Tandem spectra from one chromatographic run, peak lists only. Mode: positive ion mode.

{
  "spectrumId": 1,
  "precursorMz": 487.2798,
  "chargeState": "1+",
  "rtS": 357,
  "mass_to_charge": [123.0806, 124.0839, 155.0701, 175.0501, 193.0607, 194.0642, 297.1232, 315.1335, 316.1361, 411.2275, 412.2305],
  "relInt": [100, 10, 4, 13, 45, 5, 8, 24, 5, 31, 10]
}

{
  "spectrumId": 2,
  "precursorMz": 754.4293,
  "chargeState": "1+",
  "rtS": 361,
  "mass_to_charge": [83.0505, 89.0602, 95.0164, 103.0757, 104.0803, 111.0443, 133.0859, 147.0471, 147.1015, 149.0710, 155.0702, 173.0809, 195.0534, 208.1016, 217.1070, 219.0797, 225.0430, 237.0829, 385.2428, 397.2117, 398.2162, 433.2075],
  "relInt": [5, 21, 5, 100, 5, 14, 11, 7, 29, 8, 55, 17, 5, 4, 18, 11, 5, 6, 7, 19, 7, 5]
}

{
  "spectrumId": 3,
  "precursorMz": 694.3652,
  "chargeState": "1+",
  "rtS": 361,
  "mass_to_charge": [83.0497, 89.0611, 99.0445, 101.0601, 103.0758, 111.0443, 129.0548, 129.0911, 147.1018, 149.0728, 155.0702, 156.0738, 173.0809, 208.1048, 217.1069, 219.0772, 261.1328, 315.1433, 345.1916, 389.1795, 433.2066, 649.3058],
  "relInt": [7, 7, 37, 13, 22, 21, 5, 35, 5, 5, 100, 8, 22, 5, 34, 5, 4, 7, 7, 4, 11, 7]
}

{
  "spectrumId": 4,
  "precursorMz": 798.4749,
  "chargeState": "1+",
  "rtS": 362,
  "mass_to_charge": [87.0445, 89.0602, 103.0757, 104.0790, 111.0442, 117.0911, 123.0806, 133.0860, 147.1015, 148.1049, 155.0702, 173.0811, 177.1121, 217.1070, 219.0763, 341.1497, 397.2119, 398.2151, 429.2690, 430.2722, 441.2382],
  "relInt": [4, 55, 96, 5, 4, 3, 10, 45, 38, 3, 15, 5, 14, 4, 21, 3, 100, 29, 21, 5, 7]
}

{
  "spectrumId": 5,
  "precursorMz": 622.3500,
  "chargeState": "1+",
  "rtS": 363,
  "mass_to_charge": [83.0497, 89.0602, 95.0163, 103.0757, 104.0791, 111.0443, 133.0860, 147.0472, 147.1015, 155.0702, 169.0345, 173.0808, 183.0503, 191.0734, 195.0504, 217.1069, 221.0658, 225.0426, 237.0790, 255.0892, 605.2797, 606.2829],
  "relInt": [4, 9, 5, 100, 6, 7, 5, 11, 29, 36, 4, 14, 5, 4, 16, 16, 6, 6, 11, 5, 9, 4]
}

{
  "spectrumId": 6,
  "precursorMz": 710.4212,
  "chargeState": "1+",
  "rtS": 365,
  "mass_to_charge": [89.0602, 103.0757, 104.0790, 111.0442, 123.0806, 133.0859, 147.1015, 155.0702, 173.0809, 177.1120, 217.1069, 219.0762, 253.1644, 341.1491, 341.2166, 342.2200, 397.2119, 398.2150, 441.2381],
  "relInt": [49, 100, 5, 4, 10, 42, 42, 19, 6, 14, 4, 18, 3, 3, 50, 10, 86, 24, 5]
}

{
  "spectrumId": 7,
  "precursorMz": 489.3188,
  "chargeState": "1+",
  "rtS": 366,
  "mass_to_charge": [83.0860, 84.0893, 103.0756, 123.0805, 124.0838, 175.0499, 176.0535, 193.0606, 194.0640, 195.0657, 297.1227, 298.1261, 315.1333, 316.1366, 317.1391, 333.1437, 371.1959, 372.1992, 412.2303, 413.2333, 453.2740, 454.2771],
  "relInt": [25, 4, 7, 100, 29, 9, 3, 61, 19, 3, 5, 7, 47, 27, 6, 4, 11, 8, 16, 10, 5, 6]
}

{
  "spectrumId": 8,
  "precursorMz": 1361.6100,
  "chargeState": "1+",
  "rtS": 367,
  "mass_to_charge": [83.0497, 111.0443, 127.0754, 129.0548, 155.0701, 156.0736, 173.0808, 199.0963, 217.1069, 219.0762, 261.1329, 263.1024, 325.1388, 389.1806, 433.2065, 435.1756, 649.3057],
  "relInt": [8, 18, 5, 5, 100, 7, 24, 3, 27, 32, 5, 4, 4, 5, 9, 3, 4]
}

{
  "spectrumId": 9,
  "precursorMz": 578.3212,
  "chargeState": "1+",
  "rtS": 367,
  "mass_to_charge": [87.0455, 89.0602, 95.0174, 103.0757, 104.0790, 111.0444, 133.0860, 147.0471, 147.1015, 155.0701, 173.0833, 191.0762, 195.0502, 217.1069, 225.0425, 237.0790, 238.0800, 255.0894, 268.9781, 281.1055, 285.0097, 344.1364],
  "relInt": [3, 8, 4, 100, 6, 4, 5, 6, 24, 14, 5, 4, 6, 4, 5, 16, 4, 6, 3, 6, 4, 3]
}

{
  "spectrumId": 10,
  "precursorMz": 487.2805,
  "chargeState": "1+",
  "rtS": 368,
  "mass_to_charge": [83.0861, 123.0806, 124.0839, 175.0501, 193.0607, 194.0642, 297.1230, 315.1335, 316.1369, 371.1963, 411.2275, 412.2308],
  "relInt": [6, 100, 9, 11, 45, 4, 13, 24, 5, 4, 31, 11]
}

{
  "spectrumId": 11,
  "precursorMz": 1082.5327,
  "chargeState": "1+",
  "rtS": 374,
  "mass_to_charge": [83.0496, 101.0600, 111.0443, 127.0755, 129.0547, 155.0701, 156.0735, 173.0807, 199.0962, 217.1068, 389.1801, 433.2063],
  "relInt": [7, 4, 20, 4, 7, 100, 10, 33, 3, 25, 7, 5]
}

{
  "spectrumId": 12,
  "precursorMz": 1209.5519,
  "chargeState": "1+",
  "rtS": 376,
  "mass_to_charge": [83.0497, 111.0443, 127.0754, 129.0547, 155.0702, 156.0736, 173.0808, 199.0965, 217.1069, 389.1801, 433.2064],
  "relInt": [8, 17, 5, 5, 100, 7, 34, 3, 23, 7, 4]
}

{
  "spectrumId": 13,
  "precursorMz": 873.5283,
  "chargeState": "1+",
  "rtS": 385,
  "mass_to_charge": [103.0757, 111.0443, 155.0702, 173.0809, 217.1069, 375.1676, 376.1711, 448.2568, 449.2599],
  "relInt": [4, 6, 24, 7, 6, 21, 5, 100, 29]
}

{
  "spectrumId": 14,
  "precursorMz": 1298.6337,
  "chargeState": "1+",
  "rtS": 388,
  "mass_to_charge": [83.0497, 101.0601, 111.0443, 127.0754, 129.0547, 155.0702, 156.0736, 173.0808, 199.0964, 217.1069, 389.1799, 433.2066],
  "relInt": [7, 4, 20, 4, 8, 100, 7, 30, 3, 23, 6, 5]
}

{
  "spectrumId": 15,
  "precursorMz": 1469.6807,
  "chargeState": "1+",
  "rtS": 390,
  "mass_to_charge": [83.0497, 111.0443, 127.0754, 129.0547, 155.0702, 156.0736, 173.0808, 217.1069, 389.1803, 433.2066],
  "relInt": [8, 17, 5, 5, 100, 7, 23, 20, 5, 5]
}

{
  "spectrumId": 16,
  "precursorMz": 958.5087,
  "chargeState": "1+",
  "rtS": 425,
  "mass_to_charge": [89.0602, 103.0757, 104.0790, 111.0443, 133.0859, 147.0471, 147.1015, 155.0702, 173.0810, 217.1068, 268.9781, 283.0303, 284.0307, 285.0094, 286.0097, 297.0458, 298.0464, 299.0434, 301.0407, 303.0196, 309.0449, 341.0719],
  "relInt": [9, 88, 5, 8, 5, 6, 17, 34, 9, 9, 6, 22, 5, 23, 6, 100, 26, 7, 6, 5, 4, 5]
}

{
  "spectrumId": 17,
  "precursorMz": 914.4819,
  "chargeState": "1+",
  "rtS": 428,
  "mass_to_charge": [89.0602, 103.0757, 111.0444, 133.0859, 147.0472, 147.1015, 155.0702, 173.0809, 217.1069, 268.9780, 283.0302, 284.0308, 285.0095, 285.0452, 286.0099, 297.0458, 298.0463, 299.0431, 301.0411, 303.0196, 309.0455, 341.0720],
  "relInt": [8, 85, 10, 5, 6, 17, 41, 11, 9, 5, 21, 5, 21, 4, 5, 100, 26, 7, 6, 5, 4, 4]
}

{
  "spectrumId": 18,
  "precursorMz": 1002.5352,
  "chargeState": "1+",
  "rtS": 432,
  "mass_to_charge": [89.0602, 103.0757, 104.0791, 111.0443, 133.0859, 147.0470, 147.1015, 155.0702, 173.0809, 217.1068, 268.9779, 283.0301, 284.0306, 285.0092, 286.0100, 297.0457, 298.0464, 299.0432, 301.0406, 303.0192, 309.0451, 341.0719],
  "relInt": [11, 97, 5, 7, 6, 7, 20, 27, 9, 8, 7, 22, 7, 28, 6, 100, 25, 8, 8, 5, 5, 5]
}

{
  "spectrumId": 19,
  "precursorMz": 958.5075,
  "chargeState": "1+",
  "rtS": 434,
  "mass_to_charge": [89.0602, 103.0757, 104.0789, 111.0443, 133.0858, 147.0470, 147.1015, 155.0702, 173.0808, 217.1070, 268.9781, 283.0302, 284.0309, 285.0092, 286.0099, 297.0457, 298.0463, 299.0435, 301.0408, 303.0192, 309.0449, 341.0724],
  "relInt": [10, 89, 5, 6, 6, 6, 17, 23, 5, 6, 7, 23, 6, 25, 6, 100, 28, 9, 7, 6, 5, 5]
}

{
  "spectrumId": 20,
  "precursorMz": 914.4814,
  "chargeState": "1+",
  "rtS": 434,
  "mass_to_charge": [89.0602, 103.0757, 107.0526, 111.0443, 133.0858, 147.0471, 147.1015, 155.0701, 173.0808, 193.0966, 268.9776, 283.0301, 284.0305, 285.0094, 285.0445, 286.0098, 297.0457, 298.0461, 299.0431, 301.0402, 303.0191, 309.0455],
  "relInt": [11, 73, 4, 4, 6, 4, 16, 17, 4, 4, 6, 24, 6, 23, 5, 5, 100, 28, 8, 5, 5, 6]
}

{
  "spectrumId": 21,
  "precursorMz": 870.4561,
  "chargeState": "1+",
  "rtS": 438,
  "mass_to_charge": [83.0497, 89.0602, 103.0757, 111.0443, 133.0684, 133.0858, 147.0474, 147.1014, 155.0702, 173.0807, 217.1068, 268.9779, 283.0302, 284.0305, 285.0095, 286.0098, 297.0457, 298.0464, 299.0427, 301.0409, 303.0188, 309.0458],
  "relInt": [4, 12, 70, 8, 5, 7, 4, 15, 34, 9, 8, 6, 22, 7, 20, 6, 100, 28, 8, 4, 4, 6]
}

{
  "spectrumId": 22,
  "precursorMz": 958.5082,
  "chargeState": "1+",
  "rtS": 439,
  "mass_to_charge": [83.0497, 89.0602, 95.0164, 103.0757, 111.0443, 133.0861, 147.0470, 147.1015, 155.0702, 156.0737, 173.0811, 217.1069, 268.9782, 283.0302, 284.0310, 285.0093, 285.0446, 297.0457, 298.0464, 299.0433, 301.0412, 433.2068],
  "relInt": [6, 13, 5, 100, 13, 7, 8, 22, 57, 5, 15, 12, 5, 20, 5, 22, 5, 92, 25, 8, 5, 5]
}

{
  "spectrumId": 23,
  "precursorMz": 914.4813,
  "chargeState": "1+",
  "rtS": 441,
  "mass_to_charge": [89.0602, 95.0163, 103.0757, 104.0790, 111.0443, 133.0860, 147.0471, 147.1015, 155.0703, 173.0807, 268.9785, 283.0302, 284.0304, 285.0094, 286.0098, 297.0457, 298.0464, 299.0434, 301.0407, 303.0182, 309.0454, 341.0726],
  "relInt": [9, 5, 98, 4, 4, 6, 7, 20, 15, 5, 5, 20, 6, 21, 6, 100, 27, 9, 7, 5, 4, 5]
}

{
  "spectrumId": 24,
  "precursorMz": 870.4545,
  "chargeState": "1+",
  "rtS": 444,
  "mass_to_charge": [83.0497, 89.0602, 103.0757, 104.0791, 111.0443, 133.0860, 147.0473, 147.1015, 155.0702, 173.0808, 208.1019, 217.1069, 283.0301, 284.0299, 285.0094, 286.0094, 297.0457, 298.0464, 299.0434, 301.0406, 341.0718, 433.2069],
  "relInt": [5, 10, 92, 5, 12, 5, 6, 18, 56, 14, 6, 12, 18, 5, 17, 5, 100, 27, 7, 6, 5, 5]
}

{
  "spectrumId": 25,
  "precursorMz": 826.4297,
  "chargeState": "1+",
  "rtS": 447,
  "mass_to_charge": [87.0446, 89.0602, 95.0163, 103.0757, 104.0790, 133.0859, 147.0471, 147.1015, 155.0702, 173.0807, 268.9780, 283.0299, 284.0311, 285.0094, 285.0450, 286.0098, 297.0458, 298.0463, 299.0433, 301.0402, 309.0446, 341.0720],
  "relInt": [4, 9, 4, 100, 6, 6, 6, 19, 10, 4, 4, 19, 5, 17, 3, 4, 99, 28, 10, 6, 3, 6]
}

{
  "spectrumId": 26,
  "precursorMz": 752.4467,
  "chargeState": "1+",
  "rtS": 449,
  "mass_to_charge": [87.0446, 89.0602, 91.0579, 95.0163, 103.0757, 104.0790, 115.0756, 117.0912, 133.0859, 147.0472, 147.1015, 159.1016, 191.0733, 207.0867, 221.0841, 239.0948, 240.0953, 251.1127, 752.4465],
  "relInt": [5, 13, 4, 3, 100, 5, 5, 4, 7, 10, 27, 3, 4, 5, 6, 30, 7, 4, 6]
}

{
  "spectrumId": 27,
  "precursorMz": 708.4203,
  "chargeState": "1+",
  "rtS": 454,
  "mass_to_charge": [87.0446, 89.0602, 103.0757, 104.0790, 115.0756, 133.0860, 147.0472, 147.1015, 159.1016, 181.0710, 191.0733, 207.0866, 221.0840, 239.0948, 240.0956, 251.1126, 708.4200],
  "relInt": [4, 10, 100, 5, 5, 5, 12, 23, 4, 4, 4, 5, 6, 31, 7, 5, 6]
}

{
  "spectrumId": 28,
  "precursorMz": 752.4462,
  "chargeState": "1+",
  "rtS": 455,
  "mass_to_charge": [87.0445, 89.0602, 91.0578, 103.0757, 104.0789, 115.0755, 117.0912, 133.0859, 147.0471, 147.1015, 159.1015, 191.0731, 207.0866, 221.0839, 239.0947, 240.0956, 251.1129, 299.0613, 752.4456],
  "relInt": [5, 13, 3, 100, 5, 5, 5, 7, 11, 27, 4, 5, 5, 6, 31, 6, 4, 3, 6]
}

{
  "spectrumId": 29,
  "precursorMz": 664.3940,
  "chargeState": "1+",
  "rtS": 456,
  "mass_to_charge": [87.0446, 89.0602, 103.0757, 104.0790, 115.0756, 133.0859, 147.0472, 147.1015, 159.1015, 181.0710, 191.0731, 207.0866, 221.0839, 239.0947, 240.0954, 251.1127, 664.3931],
  "relInt": [3, 7, 100, 6, 4, 4, 12, 25, 4, 4, 5, 7, 5, 25, 5, 6, 7]
}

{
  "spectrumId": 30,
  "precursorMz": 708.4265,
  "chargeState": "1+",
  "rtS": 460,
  "mass_to_charge": [87.0445, 89.0602, 91.0578, 95.0163, 103.0757, 104.0790, 115.0755, 117.0911, 133.0859, 147.0471, 147.1014, 191.0730, 207.0866, 221.0838, 239.0946, 240.0955, 251.1123, 299.0613, 300.0618, 301.0589, 708.4208],
  "relInt": [4, 15, 4, 4, 100, 6, 4, 3, 8, 10, 25, 4, 4, 6, 32, 7, 4, 31, 28, 19, 4]
}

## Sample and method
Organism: Homo sapiens
MS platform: Q Exactive
Study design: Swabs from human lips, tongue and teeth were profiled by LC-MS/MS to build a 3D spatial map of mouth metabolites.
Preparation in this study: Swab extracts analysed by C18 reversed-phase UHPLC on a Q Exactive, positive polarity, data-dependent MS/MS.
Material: mouth swab
Method: C18 RP-UHPLC, Q Exactive, positive mode
Study: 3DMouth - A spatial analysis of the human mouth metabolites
